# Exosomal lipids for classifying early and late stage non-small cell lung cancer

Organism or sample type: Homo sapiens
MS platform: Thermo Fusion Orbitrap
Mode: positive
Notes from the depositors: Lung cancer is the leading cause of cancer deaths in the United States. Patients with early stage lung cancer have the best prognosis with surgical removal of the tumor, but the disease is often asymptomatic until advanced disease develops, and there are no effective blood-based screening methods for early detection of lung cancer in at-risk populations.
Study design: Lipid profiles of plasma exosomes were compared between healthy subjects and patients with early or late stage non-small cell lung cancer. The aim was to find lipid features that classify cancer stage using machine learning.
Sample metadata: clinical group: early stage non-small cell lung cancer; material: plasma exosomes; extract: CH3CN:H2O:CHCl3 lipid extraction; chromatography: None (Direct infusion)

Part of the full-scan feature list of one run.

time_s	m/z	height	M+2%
377	494.829	4.2e4	-
377	904.832	3.8e4	-
377	218.920	3.4e4	-
377	684.803	3.1e4	-
383	874.786	3.3e5	-
383	761.588	2.3e5	-
383	626.844	8.2e4	-
383	548.828	4.6e4	-
388	300.202	2.3e5	-
388	789.618	6.7e4	-
388	694.832	5.7e4	-
388	828.809	5.5e4	-
388	1213.288	5.4e4	-
388	422.882	5.1e4	-
388	795.727	3.0e4	-
394	426.841	3.1e4	-
399	630.804	5.0e4	-
399	629.862	4.5e4	-
399	616.816	4.2e4	-
399	698.791	4.1e4	-
399	524.850	4.0e4	-
399	445.288	3.8e4	-
399	232.908	3.0e4	-
399	696.847	3.0e4	-
404	874.786	4.3e5	-
404	902.817	1.6e5	-
404	904.828	6.7e4	-
404	490.869	5.8e4	-
404	709.136	3.9e4	-
404	744.852	3.5e4	-
410	338.342	7.3e6	-
410	300.202	2.4e5	-
410	850.786	2.1e5	-
410	505.174	3.4e4	-
410	737.480	3.1e4	-
415	590.392	1.3e5	-
415	558.857	8.8e4	-
415	417.369	4.0e4	-
415	852.797	3.4e4	-
421	761.588	3.3e5	-
426	562.816	5.4e4	-
426	601.193	3.8e4	-
431	900.801	2.1e5	-
431	557.869	4.0e4	-
431	427.353	3.3e4	-
437	669.441	5.1e4	-
437	577.367	4.8e4	-
437	256.263	4.8e4	-
437	695.499	4.3e4	-
442	850.786	2.8e5	-
442	789.619	9.4e4	-
442	600.882	5.5e4	-
442	332.292	4.1e4	-
448	788.672	4.7e4	-
453	761.588	4.4e5	-
453	693.789	7.3e4	-
453	871.758	7.0e4	-
453	812.672	5.7e4	-
453	752.156	4.5e4	-
453	854.729	4.3e4	-
453	877.574	3.8e4	-
458	338.342	9.8e6	-
458	300.202	2.3e5	-
458	590.392	1.5e5	-
458	789.619	1.2e5	-
458	904.832	1.0e5	-
458	678.453	8.2e4	-
458	561.710	6.0e4	-
458	852.800	5.8e4	-
458	766.505	5.6e4	-
458	252.159	5.4e4	-
458	832.545	4.9e4	-
458	924.801	4.6e4	-
458	502.339	4.4e4	-
458	703.867	4.3e4	-
464	874.786	6.7e5	-
464	902.817	2.2e5	-
464	1213.100	6.9e4	-
464	776.807	6.1e4	-
464	793.609	5.3e4	-
464	906.760	4.5e4	-
464	814.623	4.0e4	-
469	665.606	5.6e4	-
469	424.897	4.2e4	-
469	737.481	4.0e4	-
474	535.857	8.6e4	-
474	708.464	5.5e4	-
474	433.331	5.0e4	-
474	777.123	4.9e4	-
474	397.230	3.9e4	-
480	300.202	4.7e5	-
480	590.392	2.2e5	-
480	467.301	8.4e4	-
480	601.645	6.4e4	-
480	568.387	6.1e4	-
480	386.238	6.1e4	-
480	417.369	5.4e4	-
480	538.539	4.2e4	-
480	210.185	3.9e4	-
485	767.007	5.9e4	-
485	517.349	5.8e4	-
485	797.625	5.3e4	-
485	854.558	5.1e4	-
485	304.248	5.0e4	-
485	372.105	4.9e4	-
485	779.593	4.5e4	-
491	300.895	6.8e4	-
491	204.089	6.2e4	-
496	590.638	7.8e4	-
496	852.801	6.8e4	-
496	656.440	6.6e4	-
501	524.850	6.1e4	-
501	795.727	5.8e4	-
501	1213.281	5.7e4	-
501	429.089	5.7e4	-
501	739.651	4.2e4	-
507	491.329	8.5e4	-
507	491.579	7.5e4	-
507	186.149	6.0e4	-
507	678.955	4.9e4	-
512	515.891	4.0e4	-
518	338.342	1.1e7	-
518	902.817	2.3e5	-
518	904.832	1.1e5	-
518	801.685	5.7e4	-
523	874.786	6.6e5	-
523	850.786	2.9e5	-
523	557.870	7.0e4	-
523	579.883	6.7e4	-
523	322.319	6.3e4	-
523	832.545	5.8e4	-
523	280.097	5.4e4	-
523	737.146	5.1e4	-
523	532.411	4.9e4	-
523	438.377	4.1e4	-
528	300.202	4.0e5	-
528	626.844	6.8e4	-
528	391.230	6.6e4	-
528	540.330	5.1e4	-
528	414.321	5.0e4	-
534	561.710	7.6e4	-
534	669.629	6.1e4	-
534	722.981	5.8e4	-
534	922.786	5.6e4	-
534	517.349	5.6e4	-
534	415.254	5.5e4	-
534	759.638	5.1e4	-
534	410.472	4.8e4	-
539	524.371	6.5e4	-
539	583.470	5.2e4	-
550	491.329	8.5e4	-
555	789.619	1.1e5	-
555	906.760	6.1e4	-
561	855.741	6.5e4	-
561	709.136	4.8e4	-
571	590.401	5.7e4	-
571	601.192	4.4e4	-
577	300.202	4.9e5	-
577	590.392	1.6e5	-
577	186.149	6.2e4	-
577	283.190	6.1e4	-
577	223.133	5.5e4	-
582	810.531	7.1e4	-
582	744.994	4.8e4	-
582	257.247	4.3e4	-
587	338.342	9.8e6	-
587	874.786	6.6e5	-
587	850.786	2.8e5	-
587	828.809	5.2e4	-
587	779.593	5.0e4	-
587	767.534	4.3e4	-
593	338.342	1.0e7	-
593	577.367	5.6e4	-
593	299.314	5.5e4	-
593	797.742	4.0e4	-
598	833.046	6.1e4	-
604	644.625	4.5e4	-
609	524.850	6.0e4	-
